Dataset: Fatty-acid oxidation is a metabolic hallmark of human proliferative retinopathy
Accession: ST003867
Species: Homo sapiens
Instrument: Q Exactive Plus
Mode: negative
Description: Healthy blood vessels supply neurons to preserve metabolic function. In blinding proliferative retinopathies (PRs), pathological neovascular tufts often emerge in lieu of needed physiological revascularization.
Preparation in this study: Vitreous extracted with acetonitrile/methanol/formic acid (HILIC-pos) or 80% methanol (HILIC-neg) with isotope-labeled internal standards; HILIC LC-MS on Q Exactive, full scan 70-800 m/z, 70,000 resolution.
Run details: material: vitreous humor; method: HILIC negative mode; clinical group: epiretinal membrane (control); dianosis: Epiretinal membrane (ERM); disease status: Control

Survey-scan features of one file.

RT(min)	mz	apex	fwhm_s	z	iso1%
1.50	327.130	1.1e7	13	-	-
1.50	108.996	3.7e6	1	-	-
1.50	223.082	2.3e7	17	1	9
1.51	209.067	3.2e6	17	-	-
1.54	101.024	2.4e6	2	-	-
1.55	89.024	4.8e6	7	-	-
1.58	71.014	2.2e6	1	-	-
1.59	89.024	6.2e6	2	-	-
1.59	101.024	2.7e6	2	-	-
1.61	101.024	2.4e6	1	-	-
1.62	89.024	7.9e6	2	-	-
1.63	151.061	7.5e6	14	1	7
1.63	108.996	4.1e6	9	-	-
1.65	71.014	4.0e6	6	-	-
1.65	101.024	2.6e6	2	-	-
1.66	113.025	4.8e6	2	-	-
1.69	111.020	3.3e6	9	-	-
1.69	243.062	7.3e6	10	1	10
1.70	101.024	3.5e6	3	1	6
1.70	113.024	6.4e6	3	-	-
1.70	71.014	4.8e6	2	-	-
1.73	71.014	5.1e6	2	-	-
1.74	89.024	1.7e7	2	-	-
1.74	108.996	3.3e6	4	-	-
1.76	181.072	1.7e7	17	-	-
1.76	180.060	2.0e6	5	1	4
1.77	113.024	1.0e7	3	-	-
1.77	71.014	6.8e6	3	-	-
1.79	108.996	2.9e6	2	-	-
1.81	85.029	2.7e6	4	-	-
1.81	71.014	9.3e6	4	-	-
1.82	89.024	2.8e7	2	-	-
1.83	85.029	3.1e6	1	-	-
1.83	71.014	1.1e7	2	-	-
1.83	87.009	2.0e6	1	-	-
1.84	180.060	4.0e6	5	-	-
1.84	71.014	1.2e7	1	-	-
1.85	89.024	3.8e7	3	-	-
1.86	71.014	1.2e7	1	-	-
1.86	87.009	2.9e6	3	-	-
1.89	85.029	4.8e6	4	-	-
1.90	85.029	5.4e6	1	-	-
1.90	87.009	3.4e6	3	-	-
1.91	95.014	2.8e6	3	-	-
1.92	87.009	3.9e6	1	-	-
1.93	85.029	6.0e6	2	-	-
1.95	71.014	2.0e7	1	-	-
1.97	89.024	6.6e7	2	-	-
1.97	85.029	6.5e6	2	-	-
1.97	114.028	2.2e6	9	-	-
1.97	125.024	2.0e6	2	-	-
1.98	359.120	8.5e6	13	-	-
1.98	180.060	9.2e6	10	-	-
1.98	95.014	3.4e6	4	-	-
1.99	89.024	7.1e7	2	-	-
1.99	71.014	2.3e7	3	-	-
1.99	85.029	7.2e6	1	-	-
1.99	119.035	3.4e7	9	1	5
1.99	125.024	2.1e6	2	1	9
2.00	383.066	6.5e6	12	-	-
2.01	85.029	6.9e6	1	-	-
2.01	87.009	5.0e6	5	-	-
2.01	95.014	3.5e6	1	-	-
2.01	90.028	2.5e6	4	-	-
2.02	71.014	2.2e7	3	-	-
2.02	101.024	3.0e7	1	1	5
2.02	239.077	7.4e6	14	-	-
2.02	95.014	3.4e6	4	1	8
2.03	179.056	1.3e8	15	1	7
2.03	89.024	7.3e7	2	-	-
2.03	113.024	4.0e7	16	1	6
2.03	161.046	2.9e7	15	1	7
2.03	215.033	2.2e7	23	-	-
2.03	143.035	2.1e7	15	1	7
2.03	131.035	9.6e6	16	-	-
2.03	401.076	8.3e6	11	1	15
2.03	85.029	7.5e6	2	-	-
2.03	217.030	7.1e6	23	-	-
2.03	367.106	6.9e6	17	1	15
2.03	149.046	6.6e6	15	-	-
2.03	101.024	3.3e7	7	1	4
2.05	89.024	6.4e7	1	-	-
2.05	85.029	6.5e6	1	1	6
2.08	89.024	5.7e7	3	-	-
2.09	85.029	5.1e6	1	-	-
2.09	242.052	2.0e6	26	-	-
2.11	87.009	2.6e6	3	-	-
2.19	243.062	8.8e6	9	-	-
2.20	119.035	2.1e6	3	-	-
2.23	94.981	2.9e6	7	-	-
2.26	89.024	3.8e6	3	-	-
2.27	94.981	3.2e6	1	-	-
2.28	186.974	9.2e6	28	-	-
2.28	108.996	4.9e6	21	-	-
2.29	200.989	2.2e6	30	-	-
2.30	285.047	2.1e6	27	-	-
2.30	89.024	3.2e6	2	-	-
2.33	94.981	3.1e6	1	-	-
2.34	172.958	1.1e7	25	-	-
2.35	154.948	3.1e6	26	-	-
2.35	89.024	2.7e6	2	-	-
2.37	94.981	3.1e6	4	-	-
2.37	89.024	2.7e6	1	-	-
2.39	89.024	2.6e6	1	-	-
2.40	88.040	2.7e6	4	-	-
2.41	89.024	2.5e6	3	-	-
2.42	94.981	2.9e6	4	-	-
2.44	88.040	3.9e6	3	-	-
2.44	146.082	1.9e6	7	1	8
2.46	310.151	2.1e6	7	1	14
2.47	130.087	4.8e7	8	1	6
2.47	239.077	9.7e6	10	1	9
2.47	131.091	3.3e6	1	1	7
2.47	179.056	3.2e7	9	1	6
2.47	89.024	2.6e6	4	-	-
2.50	88.040	5.0e6	4	-	-
2.50	108.996	3.8e6	2	-	-
2.51	94.981	3.0e6	4	-	-
2.54	248.973	1.2e7	158	-	-
2.54	108.996	3.7e6	3	-	-
2.57	176.047	3.6e6	38	-	-
2.57	127.001	2.3e6	3	-	-
2.58	116.072	2.6e6	1	-	-
2.59	175.043	5.2e7	41	-	-
2.59	193.054	9.2e6	104	-	-
2.59	108.996	3.1e6	1	-	-
2.59	176.043	2.7e6	36	-	-
2.59	94.981	2.4e6	3	-	-
2.59	271.086	1.9e6	36	-	-
2.61	89.024	2.0e6	7	-	-
2.61	127.001	3.6e6	3	-	-
2.64	127.001	4.8e6	2	-	-
2.67	117.075	2.2e6	1	-	-
2.69	255.133	2.0e6	4	1	13
2.69	116.072	4.4e7	6	1	6
2.69	184.059	2.3e6	4	1	7
2.71	198.075	1.4e7	5	1	8
2.78	141.011	2.6e6	6	-	-
2.84	141.012	3.0e6	6	-	-
2.84	99.006	2.3e6	15	-	-
2.84	113.022	2.9e6	6	1	3
2.89	141.012	4.1e6	6	-	-
2.95	345.016	4.2e6	68	-	-
2.95	99.006	2.1e6	17	-	-
2.96	141.011	3.4e6	6	-	-
2.96	148.044	3.1e6	6	-	-
2.96	230.047	2.6e6	6	-	-
3.00	127.001	1.6e7	22	-	-
3.01	141.012	3.8e6	3	-	-
3.02	141.012	4.1e6	9	-	-
3.04	246.075	4.0e6	6	-	-
3.06	164.072	8.2e6	7	1	9
3.06	141.012	4.0e6	6	-	-
3.09	88.040	4.7e6	7	1	5
3.10	142.020	2.3e7	8	-	-
3.10	170.044	4.6e6	7	-	-
3.10	283.265	2.0e6	8	1	23
3.10	633.038	6.7e6	34	-	-
3.10	141.012	3.8e6	8	-	-
3.10	552.035	2.1e6	34	-	-
3.13	715.042	2.8e6	32	-	-
3.18	373.011	3.2e6	60	-	-
3.18	209.005	2.4e6	66	-	-
3.19	141.017	5.7e8	70	1	5
3.19	305.023	6.0e7	55	1	9
3.19	223.020	5.2e7	60	1	7
3.19	387.027	4.2e7	39	-	-
3.19	551.032	1.2e7	34	-	-
3.19	427.019	2.9e6	63	-	-
3.19	455.014	2.1e6	37	1	16
3.19	470.033	3.0e6	35	1	24
3.23	291.008	3.4e6	64	-	-
3.23	469.030	2.3e7	34	-	-
3.23	388.030	5.0e6	34	-	-
3.23	113.022	2.5e6	21	-	-
3.25	143.021	5.1e6	43	-	-
3.27	141.012	4.0e6	6	-	-
3.30	129.056	2.3e6	7	-	-
3.33	127.001	1.8e7	30	-	-
3.36	141.011	4.0e6	10	1	4
3.37	141.012	3.9e6	16	-	-
3.40	142.020	2.0e7	1	-	-
3.43	145.062	2.5e7	2	-	-
3.44	142.020	2.1e7	31	-	-
3.47	145.062	4.6e7	2	-	-
3.49	227.065	2.6e7	7	1	8
3.49	127.051	3.9e6	6	1	5
3.49	146.065	3.0e6	7	1	15
3.49	145.062	5.2e7	4	1	0
3.49	309.068	6.0e6	7	-	-
3.49	391.072	4.5e6	5	1	14
3.49	473.075	2.7e6	7	1	21
3.51	200.054	4.9e6	7	1	8
3.51	118.051	7.4e6	4	1	5
3.53	124.007	3.0e6	2	-	-
3.57	141.012	3.3e6	10	-	-
3.57	113.022	2.9e6	2	-	-
3.59	124.007	6.5e6	4	-	-
3.59	117.056	2.6e6	4	-	-
3.61	124.008	5.9e6	2	-	-
